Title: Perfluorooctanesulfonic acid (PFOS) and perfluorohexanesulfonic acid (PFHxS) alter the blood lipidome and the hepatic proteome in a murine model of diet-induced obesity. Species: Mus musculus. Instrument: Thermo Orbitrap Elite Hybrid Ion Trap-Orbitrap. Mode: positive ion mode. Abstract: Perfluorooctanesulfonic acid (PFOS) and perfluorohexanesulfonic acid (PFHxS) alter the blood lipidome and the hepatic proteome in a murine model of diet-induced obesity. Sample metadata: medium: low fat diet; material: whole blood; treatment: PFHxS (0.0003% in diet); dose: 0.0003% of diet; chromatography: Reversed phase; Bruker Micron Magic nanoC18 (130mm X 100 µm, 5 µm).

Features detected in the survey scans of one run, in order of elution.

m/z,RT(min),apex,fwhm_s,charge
586.323,35.01,3.1e3,38,-
847.448,35.01,2.8e3,42,-
572.855,35.01,2.4e3,23,-
481.262,35.06,1.1e4,104,1
355.245,35.06,7.2e3,100,-
671.898,35.06,7.1e3,56,2
674.406,35.06,7.0e3,34,2
649.884,35.06,6.5e3,37,2
979.527,35.06,6.4e3,58,1
674.375,35.06,6.0e3,31,2
715.924,35.06,6.0e3,38,2
630.380,35.06,5.9e3,39,2
387.235,35.06,5.8e3,31,-
1045.597,35.06,5.6e3,62,1
630.349,35.06,5.4e3,39,2
652.362,35.06,5.4e3,39,2
419.227,35.06,5.2e3,95,-
696.388,35.06,5.1e3,34,2
625.393,35.06,4.7e3,54,-
957.545,35.06,4.5e3,67,1
718.432,35.06,4.5e3,31,2
608.336,35.06,4.4e3,37,2
586.354,35.06,4.4e3,27,-
605.859,35.06,4.2e3,27,-
726.945,35.06,3.9e3,26,2
463.253,35.06,3.6e3,94,-
594.868,35.06,3.5e3,75,-
718.401,35.06,3.5e3,39,2
685.398,35.06,3.4e3,46,-
740.445,35.06,3.2e3,37,-
641.372,35.06,3.2e3,73,2
807.454,35.06,2.7e3,90,-
707.410,35.06,2.6e3,23,-
350.187,35.06,2.6e3,64,-
740.413,35.06,2.4e3,26,2
610.415,35.06,2.2e3,108,-
636.129,35.06,1.8e3,76,-
525.287,35.11,8.8e3,100,-
829.438,35.11,8.1e3,95,1
693.910,35.11,7.3e3,37,2
696.419,35.11,6.6e3,43,2
417.048,35.11,6.2e3,29,-
1089.623,35.11,5.9e3,62,1
669.419,35.11,5.5e3,38,2
608.368,35.11,5.5e3,79,-
713.445,35.11,5.1e3,49,2
691.433,35.11,4.9e3,34,2
521.256,35.11,4.8e3,100,-
1111.605,35.11,4.4e3,58,1
759.949,35.11,3.7e3,26,2
1133.649,35.11,3.6e3,62,-
757.471,35.11,3.4e3,26,-
477.230,35.11,3.1e3,109,-
663.384,35.11,3.0e3,79,-
748.959,35.11,2.4e3,22,-
551.306,35.11,2.1e3,22,-
543.300,35.11,1.9e3,66,-
565.282,35.17,1.1e4,98,1
500.313,35.17,9.2e3,62,-
675.378,35.17,7.2e3,95,-
737.936,35.17,5.6e3,26,2
719.403,35.17,5.3e3,98,1
873.464,35.17,5.3e3,88,1
763.429,35.17,4.2e3,95,-
735.459,35.17,4.0e3,22,2
637.414,35.17,3.7e3,100,-
917.490,35.17,3.3e3,98,-
393.087,35.17,3.1e3,18,-
648.379,35.17,2.8e3,127,-
961.516,35.17,2.4e3,24,-
831.548,35.23,9.2e3,94,1
769.492,35.23,7.7e3,82,1
654.441,35.23,6.7e3,111,1
788.524,35.23,2.7e3,86,-
780.457,35.23,2.7e3,98,-
824.483,35.23,2.0e3,52,-
471.295,35.23,1.9e3,35,-
918.597,35.31,9.2e3,86,1
412.045,35.31,8.9e3,15,-
573.089,35.31,4.7e3,15,-
963.626,35.31,2.4e3,56,-
502.292,35.31,2.1e3,26,-
399.271,35.38,1.3e4,131,-
405.261,35.38,1.2e4,224,-
429.246,35.38,1.0e4,66,-
681.440,35.38,5.7e3,94,1
357.260,35.38,3.3e3,230,-
385.220,35.38,2.6e3,29,-
459.803,35.38,2.5e3,58,-
691.917,35.38,2.0e3,36,-
373.081,35.38,1.9e3,44,-
636.146,35.38,1.6e3,26,-
451.761,35.43,5.6e3,62,-
813.518,35.43,5.2e3,91,1
407.233,35.43,4.2e3,99,2
514.820,35.43,3.9e3,66,2
448.781,35.43,3.0e3,54,-
558.846,35.43,2.7e3,57,-
435.272,35.43,2.4e3,31,-
525.842,35.43,2.2e3,49,-
